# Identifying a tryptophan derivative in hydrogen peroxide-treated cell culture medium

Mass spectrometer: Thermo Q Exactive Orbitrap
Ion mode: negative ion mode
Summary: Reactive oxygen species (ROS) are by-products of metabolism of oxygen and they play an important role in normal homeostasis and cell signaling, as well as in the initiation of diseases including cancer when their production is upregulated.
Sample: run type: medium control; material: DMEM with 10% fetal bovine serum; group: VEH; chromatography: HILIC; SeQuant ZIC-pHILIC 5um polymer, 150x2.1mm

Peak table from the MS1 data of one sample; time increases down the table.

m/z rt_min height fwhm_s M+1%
234.0994 5.79 3.1e4 41 -
162.0412 5.79 2.6e4 41 -
244.1202 5.79 2.5e4 49 -
219.0997 5.79 2.1e4 33 -
244.0838 5.79 2.1e4 43 -
305.1271 5.79 2.1e4 11 -
280.1317 5.79 2.1e4 96 -
135.0746 5.79 2.1e4 20 -
107.0155 5.81 8.2e4 16 -
139.9745 5.81 2.6e4 40 -
230.0680 5.81 2.5e4 36 -
107.0557 5.86 6.9e4 10 -
128.9408 5.86 2.8e4 16 -
101.0346 5.86 2.3e4 50 -
143.0353 5.88 7.2e4 17 -
242.0127 5.88 4.2e4 15 -
240.0889 5.88 4.0e4 108 -
129.0448 5.88 2.2e4 46 -
109.0190 5.88 2.2e4 29 -
93.0179 5.90 5.7e4 64 -
94.9631 5.90 3.8e4 20 -
106.0602 5.92 1.8e5 10 -
254.1047 5.92 2.4e4 16 -
166.0977 5.92 2.4e4 24 -
132.0305 5.97 2.1e4 28 -
106.0199 5.99 1.8e5 13 -
113.0233 5.99 2.1e4 28 -
136.0186 6.01 7.7e4 22 -
94.9625 6.01 4.6e4 26 -
132.0115 6.05 1.0e5 24 -
146.0813 6.07 2.5e4 24 -
240.0851 6.10 6.3e4 28 -
143.0354 6.10 4.7e4 17 -
303.1101 6.10 4.6e4 30 -
259.1201 6.12 1.3e5 30 15
322.0772 6.12 2.5e4 21 -
262.0672 6.12 2.5e4 18 -
392.0695 6.14 5.4e4 20 -
168.0493 6.14 4.4e4 365 -
227.9969 6.14 2.7e4 12 -
281.0992 6.16 9.1e4 18 -
121.0284 6.16 7.2e4 13 -
144.0292 6.19 2.6e4 19 -
297.9728 6.21 3.8e4 19 -
298.0934 6.23 2.1e4 20 -
188.9386 6.25 7.8e4 196 -
91.0389 6.25 5.6e4 54 -
88.0393 6.25 3.8e4 28 -
74.0317 6.25 3.6e4 20 -
126.0021 6.25 2.5e4 16 -
106.0600 6.27 1.1e5 20 -
235.0721 6.27 4.4e4 23 -
121.0284 6.34 6.5e4 7 -
91.0389 6.41 4.7e4 11 -
110.9569 6.41 2.3e4 11 -
121.0284 6.43 6.2e4 7 -
156.9541 6.43 3.8e4 37 -
326.1248 6.43 2.7e4 25 -
222.9145 6.43 2.2e4 65 -
180.9573 6.43 2.1e4 48 -
292.8917 6.43 2.1e4 32 -
130.0499 6.45 1.5e5 24 7
166.0171 6.45 9.1e4 18 -
181.0498 6.45 6.6e4 19 -
228.9315 6.45 5.0e4 68 -
276.9317 6.45 3.8e4 92 -
184.9672 6.45 3.4e4 8 -
119.1512 6.45 2.5e4 63 -
190.0364 6.45 2.2e4 30 -
156.9421 6.47 4.1e4 85 -
119.0352 6.50 3.2e4 19 -
106.0198 6.52 1.1e5 19 -
143.0353 6.52 3.8e4 14 -
91.0052 6.54 2.2e4 29 -
93.0003 6.59 1.6e5 21 -
298.1062 6.59 2.5e4 25 -
84.9501 6.62 1.5e5 13 -
256.9193 6.62 6.0e4 10 -
107.0556 6.62 3.5e4 19 -
258.9164 6.62 2.1e4 8 -
94.9961 6.64 6.5e4 21 -
91.0389 6.64 5.1e4 8 -
178.0172 6.64 3.3e4 17 -
113.0256 6.66 4.2e4 11 -
330.0341 6.66 3.8e4 10 -
244.0655 6.68 3.6e4 16 -
246.0721 6.71 1.4e5 16 -
111.0189 6.71 8.9e4 31 -
121.0284 6.71 7.0e4 16 -
112.0223 6.71 5.4e4 18 -
292.1404 6.71 4.6e4 26 -
249.0491 6.71 2.4e4 24 -
309.0682 6.73 1.7e5 16 7
306.0580 6.73 4.9e4 16 -
411.1518 6.73 4.5e4 15 -
308.0648 6.73 4.0e4 18 -
245.0688 6.73 3.3e4 18 -
282.0491 6.73 2.8e4 16 -
307.0615 6.76 4.3e4 15 -
243.0620 6.76 4.0e4 19 -
